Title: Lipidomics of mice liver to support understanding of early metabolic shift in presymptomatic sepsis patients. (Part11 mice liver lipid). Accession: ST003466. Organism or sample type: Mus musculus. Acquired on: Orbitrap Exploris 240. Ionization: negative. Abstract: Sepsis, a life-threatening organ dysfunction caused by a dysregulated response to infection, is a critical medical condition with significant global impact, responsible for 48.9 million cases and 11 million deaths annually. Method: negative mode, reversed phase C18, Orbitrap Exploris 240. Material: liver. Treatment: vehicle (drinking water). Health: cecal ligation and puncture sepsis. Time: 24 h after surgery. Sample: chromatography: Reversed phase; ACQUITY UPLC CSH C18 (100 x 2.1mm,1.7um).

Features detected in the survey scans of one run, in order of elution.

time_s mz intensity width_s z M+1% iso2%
189 343.995 1.1e5 7 - - -
189 487.323 9.8e4 5 1 34 -
189 535.181 8.5e4 3 - - -
189 203.074 7.2e4 4 - - -
189 443.223 6.6e4 5 - - -
190 255.233 2.0e5 3 1 19 -
190 406.308 1.1e5 3 - - -
190 531.185 7.3e4 6 - - -
190 641.107 4.1e5 5 1 61 39
190 517.277 1.4e5 3 - - -
190 505.172 1.3e5 7 1 24 -
190 373.045 1.1e5 7 - - -
190 248.849 6.6e4 7 - - -
190 465.247 6.5e4 26 - - -
191 522.136 1.7e5 4 - - -
191 545.272 1.5e5 4 1 27 -
191 541.148 1.4e5 3 1 30 55
192 607.328 6.5e4 31 - - -
193 665.137 4.0e5 3 1 46 28
193 252.997 1.2e5 33 - - -
194 200.859 2.1e5 6 - - -
194 700.019 9.3e4 3 1 53 -
194 271.007 9.1e4 32 - - -
194 494.106 8.9e4 31 - - -
194 676.028 8.2e4 3 - - -
194 681.096 3.7e5 3 1 57 38
194 521.082 3.6e5 3 1 51 32
194 581.140 2.9e5 4 1 58 -
194 647.109 2.6e5 3 1 46 46
194 611.133 1.0e5 4 - - -
194 502.138 9.7e4 32 1 39 -
194 612.134 7.7e4 3 - - -
194 674.128 6.8e4 3 1 69 -
195 535.135 3.8e5 3 1 49 32
195 221.842 2.1e5 32 - - -
195 663.995 2.0e5 3 1 43 20
195 623.109 1.7e5 3 1 43 72
195 649.130 1.6e5 3 1 64 -
195 203.087 1.6e5 4 - - -
195 701.085 1.3e5 3 1 69 33
195 598.130 1.3e5 3 1 52 45
195 203.074 1.1e5 3 - - -
195 607.137 1.0e5 3 1 62 41
195 719.091 8.8e4 3 1 67 -
195 664.081 7.6e4 3 - - -
195 695.111 7.3e4 3 - - -
195 625.030 6.8e4 3 - - -
195 861.338 6.3e4 3 - - -
196 693.035 1.5e5 3 1 41 35
196 683.006 1.2e5 3 1 51 63
196 720.010 8.9e4 3 - - -
196 668.032 8.2e4 3 - - -
196 492.109 8.2e4 31 - - -
196 722.008 7.1e4 4 - - -
196 736.519 2.7e5 3 1 53 18
196 255.822 1.1e5 32 - - -
198 762.535 6.9e4 3 1 47 -
200 228.960 1.1e5 33 - - -
202 200.859 3.4e5 3 - - -
202 249.978 2.3e5 3 - - -
202 207.837 2.1e5 30 - - -
202 215.868 1.3e5 31 - - -
202 225.897 9.6e4 3 - - -
202 209.834 6.9e4 30 - - -
204 205.840 2.0e5 31 - - -
205 621.111 1.3e5 4 1 43 33
206 746.024 2.4e5 3 1 49 78
206 737.993 1.3e5 3 1 49 49
206 744.048 1.0e5 3 1 51 -
206 352.854 9.7e4 5 - - -
206 756.054 9.7e4 3 1 61 41
206 734.018 7.1e4 3 1 58 -
207 611.133 1.4e5 4 1 55 50
207 647.108 1.2e5 4 1 52 81
207 674.128 1.1e5 4 1 54 40
207 735.998 1.1e5 3 - - -
207 567.088 7.8e4 4 1 43 -
209 254.957 8.9e4 31 - - -
210 200.859 8.5e4 3 - - -
211 204.974 1.2e5 32 - - -
214 681.077 1.7e5 4 1 42 39
217 621.111 1.2e5 4 1 55 34
217 261.892 7.1e4 31 - - -
219 257.819 9.1e4 31 - - -
223 867.128 3.3e5 7 - - -
223 844.148 2.7e5 5 1 83 -
223 841.173 2.6e5 4 - - -
223 856.056 1.7e5 5 - - -
223 855.054 1.6e5 5 - - -
223 858.057 1.2e5 5 - - -
223 827.061 1.2e5 5 - - -
223 554.869 9.7e4 6 - - -
224 240.059 3.1e5 4 - - -
224 812.117 3.0e5 6 1 77 66
224 241.056 3.0e5 4 - - -
224 933.490 2.3e5 5 - - -
224 763.157 1.8e5 3 - - -
224 815.153 1.7e5 5 - - -
224 797.164 1.7e5 4 1 65 -
224 232.915 1.2e5 101 - - -
224 492.899 1.2e5 5 - - -
224 644.850 1.1e5 8 - - -
224 622.855 9.8e4 7 - - -
224 813.192 9.3e4 5 - - -
224 566.836 8.7e4 4 - - -
224 644.788 8.6e4 7 - - -
224 868.129 3.3e5 5 1 60 37
224 249.978 3.1e5 3 - - -
224 816.070 3.1e5 5 - - -
224 825.059 3.0e5 3 - - -
224 843.064 2.5e5 3 1 42 81
224 842.064 2.4e5 5 - - -
224 224.028 2.4e5 3 - - -
224 227.497 2.4e5 3 - - -
224 235.926 2.3e5 3 - - -
224 841.070 2.0e5 5 - - -
225 520.104 3.8e5 3 1 47 -
225 843.147 3.4e5 5 - - -
225 447.064 2.2e5 4 - - -
225 857.055 1.7e5 5 - - -
225 486.881 1.2e5 7 - - -
225 859.057 1.1e5 4 - - -
225 815.110 9.1e4 5 - - -
225 305.917 9.0e4 6 - - -
226 357.013 1.1e5 3 - - -
226 645.130 1.1e5 5 - - -
226 646.130 9.2e4 4 - - -
227 736.015 9.8e4 3 - - -
227 443.247 8.1e4 5 - - -
228 559.216 2.2e5 5 1 38 19
229 204.974 1.4e5 56 - - -
232 755.115 2.2e5 4 1 65 48
232 595.101 9.4e4 4 1 48 45
233 492.109 6.4e4 54 - - -
234 494.245 1.2e5 48 - - -
234 254.957 8.5e4 57 - - -
234 228.960 1.1e5 56 - - -
234 607.328 7.6e4 57 - - -
235 841.502 2.1e5 4 1 48 14
236 261.892 7.1e4 13 - - -
236 715.126 1.0e5 5 - - -
236 716.127 7.4e4 5 1 57 28
240 239.949 8.4e4 4 - - -
240 225.897 8.2e4 5 - - -
240 221.889 7.6e4 8 - - -
240 444.106 3.7e5 5 1 20 94
240 412.192 2.5e5 3 1 29 -
240 383.189 2.4e5 5 - - -
240 445.239 1.2e5 5 1 22 -
240 448.099 1.1e5 5 1 17 -
240 384.196 1.1e5 3 - - -
240 803.103 1.0e5 4 1 70 71
240 229.921 8.0e4 55 - - -
240 454.134 7.9e4 5 - - -
240 867.518 7.6e4 5 1 49 -
240 537.268 6.9e4 5 1 30 -
240 456.131 6.6e4 4 - - -
241 495.221 2.5e5 5 1 30 -
241 402.163 1.7e5 5 1 27 39
241 425.170 8.5e4 5 1 37 -
241 219.892 6.7e4 7 - - -
241 428.187 6.5e4 5 - - -
241 504.116 6.4e4 4 - - -
241 505.056 6.3e4 5 - - -
242 721.126 1.4e5 4 - - -
242 723.124 1.2e5 4 1 70 -
242 722.128 1.0e5 4 - - -
242 748.147 7.7e4 4 1 66 56
242 308.907 7.2e4 56 - - -
242 731.066 7.1e4 5 - - -
242 755.115 1.8e5 5 1 58 44
244 502.138 7.9e4 56 - - -
244 271.007 7.1e4 57 - - -
245 221.842 2.1e5 57 - - -
245 510.197 7.6e4 4 - - -
246 546.174 7.1e4 4 1 30 86
246 604.461 2.1e5 5 1 38 11
246 818.066 1.1e5 5 1 62 69
246 810.034 1.0e5 5 1 51 45
246 808.037 8.1e4 5 1 72 -
247 764.550 1.1e5 4 1 40 -
249 748.052 1.5e5 4 1 50 94
249 711.161 7.2e4 3 1 52 46
249 758.079 6.7e4 5 1 60 74
254 215.868 1.0e5 58 - - -
256 793.502 1.5e5 4 1 48 17
260 867.517 9.6e4 5 1 51 -
260 671.099 2.1e5 7 1 64 49
260 574.451 1.4e5 5 1 29 -
260 257.819 1.0e5 56 - - -
262 914.009 1.1e5 7 1 82 -
262 803.104 1.1e5 5 1 59 54
263 905.113 3.8e5 7 1 68 52
263 916.007 1.3e5 7 1 77 59
263 278.908 6.9e4 48 - - -
263 877.118 6.7e4 7 1 75 89
264 831.113 1.8e5 5 1 78 70
265 769.503 1.2e5 5 1 56 -
265 801.140 8.3e4 9 - - -
266 774.021 3.8e5 4 1 55 72
